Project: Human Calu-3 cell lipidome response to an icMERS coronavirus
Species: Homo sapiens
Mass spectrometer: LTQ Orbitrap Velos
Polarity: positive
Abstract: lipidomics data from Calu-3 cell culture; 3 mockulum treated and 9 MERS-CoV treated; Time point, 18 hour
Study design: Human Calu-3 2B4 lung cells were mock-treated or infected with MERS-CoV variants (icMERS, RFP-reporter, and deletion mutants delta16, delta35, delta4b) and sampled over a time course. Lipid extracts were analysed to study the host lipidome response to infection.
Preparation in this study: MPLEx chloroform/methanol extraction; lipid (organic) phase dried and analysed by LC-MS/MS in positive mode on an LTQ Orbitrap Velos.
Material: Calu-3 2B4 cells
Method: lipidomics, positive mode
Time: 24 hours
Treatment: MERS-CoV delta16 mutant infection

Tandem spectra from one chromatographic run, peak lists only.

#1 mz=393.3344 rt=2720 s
207.1725 (7%), 239.0849 (10%), 249.2289 (8%), 253.1770 (11%), 267.2345 (8%), 281.1548 (13%), 295.3309 (11%), 309.2163 (15%), 323.3393 (9%), 337.2801 (8%), 357.3462 (13%), 363.4317 (13%), 375.4240 (100%), 376.4073 (11%)

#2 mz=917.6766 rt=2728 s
469.3743 (55%), 470.3894 (100%), 471.3682 (55%)

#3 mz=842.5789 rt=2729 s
262.2312 (100%), 464.1513 (31%), 485.3492 (27%), 499.1983 (32%), 500.5709 (75%), 518.7057 (60%), 657.7506 (50%), 662.7042 (60%), 680.6281 (42%), 700.6829 (23%), 739.5498 (31%), 757.6895 (27%), 813.1652 (26%), 824.7427 (57%)

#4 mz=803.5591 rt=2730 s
203.0689 (6%), 204.0776 (5%), 219.1239 (100%), 220.1143 (76%), 221.0990 (16%), 561.4021 (3%), 729.6612 (4%), 730.5430 (7%), 784.8823 (6%), 785.8864 (15%), 786.5706 (35%)

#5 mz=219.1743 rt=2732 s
93.0261 (2%), 109.0694 (3%), 121.0705 (5%), 123.1130 (2%), 135.1721 (5%), 151.1259 (2%), 163.1551 (4%), 175.0684 (3%), 177.1709 (10%), 201.2069 (8%), 202.1877 (3%), 203.1188 (67%), 204.0269 (2%), 219.1763 (100%)

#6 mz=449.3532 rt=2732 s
93.0734 (6%), 104.0854 (5%), 105.9111 (5%), 109.1011 (8%), 117.8778 (5%), 137.1317 (7%), 149.0237 (100%), 150.0271 (76%), 151.0284 (28%), 214.9256 (5%), 268.2281 (5%), 289.1297 (6%), 326.0042 (7%), 432.4948 (6%)

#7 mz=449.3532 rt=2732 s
85.0546 (38%), 86.1187 (19%), 99.0566 (30%), 100.0378 (15%), 141.0468 (100%), 142.0580 (81%), 143.0683 (21%), 289.2083 (31%), 290.1646 (90%), 291.1369 (84%), 307.2013 (13%), 308.2001 (39%), 309.1566 (53%), 431.5157 (13%)

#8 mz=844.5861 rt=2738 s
487.5276 (6%), 488.6529 (9%), 502.8771 (7%), 506.1630 (5%), 520.6341 (9%), 659.6988 (100%), 672.6869 (58%), 683.7300 (5%), 690.9883 (6%), 759.3998 (8%), 785.5308 (18%), 826.8037 (27%), 827.7349 (11%), 844.5847 (22%)

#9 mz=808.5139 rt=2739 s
152.0072 (18%), 153.0110 (1%), 219.1750 (11%), 220.1783 (5%), 241.1572 (10%), 242.1604 (5%), 370.1746 (43%), 371.1776 (33%), 372.1802 (4%), 588.3423 (15%), 589.3458 (37%), 590.3484 (9%), 807.0033 (1%), 808.5160 (100%)

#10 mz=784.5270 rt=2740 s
125.0002 (6%), 163.1122 (9%), 184.0739 (100%), 203.1431 (23%), 204.1472 (8%), 219.1749 (83%), 220.1783 (41%), 260.1651 (20%), 261.1672 (10%), 325.1856 (4%), 332.1633 (7%), 346.1779 (8%), 347.1817 (6%), 437.3387 (6%)

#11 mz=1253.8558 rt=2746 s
404.9076 (20%), 531.6038 (5%), 545.2344 (28%), 629.1014 (20%), 807.4384 (13%), 989.4379 (7%), 1056.3097 (14%), 1091.9116 (29%), 1093.4801 (25%), 1111.3748 (6%), 1142.4453 (28%), 1167.2339 (100%), 1217.8793 (6%), 1235.2161 (23%)

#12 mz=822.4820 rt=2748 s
386.2592 (13%), 459.3461 (23%), 460.3307 (23%), 483.2572 (19%), 484.2365 (21%), 604.3704 (100%), 623.5811 (56%), 637.5047 (14%), 650.6415 (15%), 700.4013 (23%), 737.6031 (17%), 766.3937 (27%), 786.7206 (13%), 804.5763 (57%)

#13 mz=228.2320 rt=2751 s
88.0783 (24%), 98.0009 (17%), 102.1367 (32%), 112.9309 (28%), 125.1226 (22%), 127.1691 (12%), 127.9737 (35%), 148.1535 (19%), 174.1472 (11%), 175.1939 (30%), 192.2022 (50%), 193.2183 (27%), 210.1317 (94%), 211.1176 (100%)

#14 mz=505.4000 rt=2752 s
123.1335 (46%), 195.1520 (61%), 253.2042 (45%), 299.2327 (42%), 307.3540 (32%), 337.7769 (28%), 347.3819 (33%), 433.4759 (91%), 435.4834 (33%), 463.5317 (32%), 469.6821 (100%), 476.5235 (42%), 488.5535 (65%), 500.1902 (33%)

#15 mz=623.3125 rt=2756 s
137.1433 (3%), 249.2405 (3%), 267.2255 (65%), 322.0307 (44%), 567.2579 (8%), 604.2846 (6%), 605.4987 (23%), 606.3395 (100%)

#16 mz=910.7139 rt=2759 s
283.0204 (29%), 284.9481 (16%), 377.2485 (11%), 474.3771 (16%), 648.5862 (43%), 649.8093 (48%), 650.6305 (100%), 651.6721 (19%), 692.3472 (27%), 791.6432 (52%), 806.9627 (16%), 825.5656 (23%), 826.5532 (19%), 847.6196 (12%)

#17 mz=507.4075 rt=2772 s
271.1316 (4%), 448.4311 (13%), 462.5098 (3%), 471.5204 (5%), 489.5288 (100%), 490.5255 (20%)

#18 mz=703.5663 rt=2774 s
183.9898 (100%), 185.0109 (29%), 185.9778 (13%), 685.5979 (16%)

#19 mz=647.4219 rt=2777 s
479.2357 (6%), 535.2981 (54%), 591.3608 (100%), 647.4233 (85%)

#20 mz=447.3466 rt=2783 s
85.0626 (18%), 99.0502 (16%), 141.0335 (73%), 148.9364 (4%), 289.0715 (100%), 307.1560 (19%)

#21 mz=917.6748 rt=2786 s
469.3199 (53%), 470.3329 (100%), 471.3299 (54%)

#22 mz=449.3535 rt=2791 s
85.0330 (24%), 99.0369 (19%), 100.0481 (11%), 141.0392 (69%), 142.0614 (58%), 143.0904 (14%), 148.9237 (6%), 289.1310 (39%), 290.1618 (84%), 291.1385 (100%), 307.2191 (5%), 308.1879 (18%), 309.1874 (17%), 431.5192 (7%)

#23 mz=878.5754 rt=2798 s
184.0728 (16%), 193.0054 (4%), 193.8706 (4%), 321.3004 (4%), 373.7263 (4%), 596.6249 (4%), 635.6942 (4%), 669.8951 (5%), 780.7068 (5%), 783.4147 (4%), 785.1567 (4%), 791.4584 (15%), 793.4971 (100%), 871.1517 (4%)

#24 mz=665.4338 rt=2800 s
146.9819 (9%), 149.0605 (5%), 335.0981 (4%), 439.2017 (6%), 479.2355 (19%), 495.2755 (4%), 497.2439 (40%), 535.2976 (49%), 540.3429 (4%), 541.4801 (30%), 553.3025 (15%), 591.3613 (73%), 647.4236 (100%), 651.9748 (4%)

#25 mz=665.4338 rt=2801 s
541.5138 (4%), 591.5353 (11%), 609.3976 (34%), 647.4959 (100%)

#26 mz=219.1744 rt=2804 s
66.9944 (8%), 81.0782 (7%), 121.0045 (17%), 123.0374 (12%), 135.0099 (81%), 137.1010 (51%), 145.1292 (11%), 149.1162 (39%), 162.0766 (26%), 163.1454 (67%), 173.0965 (5%), 175.1901 (27%), 177.0930 (49%), 201.1367 (100%)

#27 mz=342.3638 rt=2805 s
282.3105 (100%), 324.2800 (3%)

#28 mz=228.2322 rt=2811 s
71.0518 (4%), 88.0917 (20%), 102.0710 (14%), 128.0630 (11%), 168.0983 (9%), 169.0509 (8%), 170.0685 (17%), 173.1733 (9%), 175.0582 (4%), 186.1222 (11%), 192.1455 (29%), 193.1970 (22%), 210.2180 (100%), 211.1405 (85%)

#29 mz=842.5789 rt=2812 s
437.2876 (37%), 487.4028 (38%), 489.3607 (25%), 500.6827 (52%), 657.6351 (34%), 671.6488 (30%), 723.8764 (51%), 741.5657 (62%), 755.5809 (32%), 783.8013 (55%), 811.6222 (36%), 822.9917 (32%), 824.4750 (100%), 825.2824 (26%)

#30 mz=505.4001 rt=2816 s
305.3104 (9%), 341.1895 (8%), 362.3578 (8%), 392.2851 (7%), 419.2635 (13%), 424.2420 (9%), 425.3966 (10%), 433.4674 (26%), 460.4688 (22%), 461.8947 (10%), 469.2730 (9%), 487.5170 (100%), 488.4022 (42%), 497.1818 (29%)
